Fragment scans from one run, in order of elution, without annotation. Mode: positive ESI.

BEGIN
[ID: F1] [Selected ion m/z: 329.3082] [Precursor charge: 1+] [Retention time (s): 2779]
|m/z|Rel. Int.|
|:---|:---|
|98.9851|100|
|110.9117|3|
|121.1018|5|
|174.9938|16|
|176.9910|4|
|187.7926|3|
|195.0373|18|
|204.7906|3|
|227.1468|3|
|268.2664|20|
|283.9120|4|
END

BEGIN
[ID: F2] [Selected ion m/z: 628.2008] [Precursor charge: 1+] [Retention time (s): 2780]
|m/z|Rel. Int.|
|:---|:---|
|116.1291|7|
|133.1029|11|
|161.1336|10|
|232.2764|8|
|245.1080|9|
|262.2578|13|
|280.2677|14|
|300.7245|8|
|341.3083|11|
|342.1796|13|
|344.1963|100|
|360.1936|9|
|362.2065|51|
|405.3778|8|
|408.0436|7|
|447.2678|10|
|452.9796|22|
|473.9575|8|
|493.3456|7|
|522.8774|7|
|591.8852|9|
END

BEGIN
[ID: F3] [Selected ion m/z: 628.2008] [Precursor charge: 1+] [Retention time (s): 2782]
|m/z|Rel. Int.|
|:---|:---|
|207.0965|4|
|223.1199|20|
|241.1576|6|
|269.2901|6|
|280.3394|3|
|341.3215|100|
|342.4113|22|
|344.2281|63|
|355.1346|12|
|371.1592|52|
|437.2348|4|
|439.7072|4|
|445.2332|13|
|497.4098|4|
|506.2383|8|
|533.2092|4|
|565.5642|6|
|570.9480|6|
|572.3698|15|
|584.6125|5|
|586.9965|4|
|593.3142|19|
|609.3721|11|
|610.5361|22|
|611.4315|27|
|615.4251|4|
|616.0364|8|
|620.1113|5|
END

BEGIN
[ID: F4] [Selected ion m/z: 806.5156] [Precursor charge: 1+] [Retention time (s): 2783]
|m/z|Rel. Int.|
|:---|:---|
|152.0079|5|
|184.0748|8|
|219.1759|5|
|241.1582|4|
|370.1768|19|
|588.3457|15|
|806.5139|100|
END

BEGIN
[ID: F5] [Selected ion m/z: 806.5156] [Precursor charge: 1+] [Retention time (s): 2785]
|m/z|Rel. Int.|
|:---|:---|
|241.0670|8|
|370.1284|54|
|371.2103|5|
|588.3684|100|
|589.3634|17|
|806.5062|75|
END

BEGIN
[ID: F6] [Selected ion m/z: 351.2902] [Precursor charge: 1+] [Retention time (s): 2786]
|m/z|Rel. Int.|
|:---|:---|
|123.1438|4|
|125.1527|7|
|135.1288|4|
|151.1624|9|
|193.2095|8|
|221.2072|6|
|223.1816|3|
|235.2251|4|
|249.3094|4|
|253.2190|4|
|266.2346|7|
|267.1500|4|
|275.2064|3|
|279.3264|4|
|294.8998|12|
|297.2669|5|
|305.3264|5|
|307.3499|5|
|308.1577|4|
|309.3355|6|
|315.3485|34|
|316.3781|7|
|321.8905|4|
|323.3437|12|
|333.3701|100|
|334.3767|32|
|343.2360|3|
|349.1145|3|
END

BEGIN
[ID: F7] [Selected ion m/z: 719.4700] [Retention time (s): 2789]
|m/z|Rel. Int.|
|:---|:---|
|191.0973|5|
|192.1467|2|
|411.1423|2|
|533.2267|3|
|534.2260|4|
|645.5122|7|
|646.3789|23|
|701.5670|14|
|702.4182|100|
END

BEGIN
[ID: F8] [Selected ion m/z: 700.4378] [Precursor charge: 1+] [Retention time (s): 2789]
|m/z|Rel. Int.|
|:---|:---|
|337.2291|18|
|342.4198|14|
|357.4153|20|
|364.3079|42|
|390.3441|14|
|429.1952|11|
|430.4862|11|
|433.2224|11|
|453.1773|12|
|454.4007|18|
|470.7484|13|
|482.3892|58|
|509.4288|27|
|510.3519|14|
|527.1829|16|
|532.2261|15|
|573.9344|13|
|588.5101|24|
|623.6122|12|
|626.5959|12|
|637.6559|16|
|641.3136|14|
|643.6251|13|
|644.4560|76|
|665.5278|41|
|682.5764|100|
|683.5178|57|
|692.4053|18|
END

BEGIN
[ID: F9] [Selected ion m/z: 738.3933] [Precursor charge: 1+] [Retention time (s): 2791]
|m/z|Rel. Int.|
|:---|:---|
|378.3727|4|
|477.8566|3|
|548.3080|100|
|597.6172|4|
|609.3555|3|
|682.3055|14|
|695.5597|4|
|720.5543|7|
END

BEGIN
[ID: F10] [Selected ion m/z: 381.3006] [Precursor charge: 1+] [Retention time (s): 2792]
|m/z|Rel. Int.|
|:---|:---|
|97.0716|3|
|125.0864|3|
|137.0716|2|
|179.1693|2|
|199.1633|2|
|253.2134|5|
|309.2737|17|
|310.2587|2|
|321.3121|2|
|323.2735|2|
|325.2784|3|
|327.3035|9|
|335.3692|6|
|345.2999|15|
|353.3929|3|
|362.3354|7|
|363.3056|100|
|363.9677|9|
END

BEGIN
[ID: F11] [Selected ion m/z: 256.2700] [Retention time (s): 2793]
|m/z|Rel. Int.|
|:---|:---|
|129.0425|8|
|135.0985|27|
|158.2066|6|
|167.2043|16|
|172.1201|58|
|182.1830|27|
|203.1477|15|
|213.0748|11|
|220.1311|42|
|228.2532|24|
|238.2561|100|
|241.1917|20|
END

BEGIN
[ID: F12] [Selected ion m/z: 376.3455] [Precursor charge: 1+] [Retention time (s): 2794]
|m/z|Rel. Int.|
|:---|:---|
|205.1299|2|
|209.2099|2|
|223.0401|3|
|227.1168|2|
|245.0791|2|
|280.2512|3|
|319.2008|10|
|320.1433|25|
|321.0332|100|
|331.2404|3|
|334.3098|3|
|341.3989|3|
|347.1107|3|
|358.3294|10|
|359.2512|33|
|360.2519|3|
|376.3409|20|
END

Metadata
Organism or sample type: Mus musculus
Instrument: LTQ Orbitrap Velos
Preparation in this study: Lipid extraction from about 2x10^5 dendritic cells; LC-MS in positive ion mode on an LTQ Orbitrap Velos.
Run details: material: dendritic cells; method: lipidomics, positive mode, LTQ Orbitrap Velos; treatment: West Nile virus wild type (WNV-NY); time: 24 h
Dataset: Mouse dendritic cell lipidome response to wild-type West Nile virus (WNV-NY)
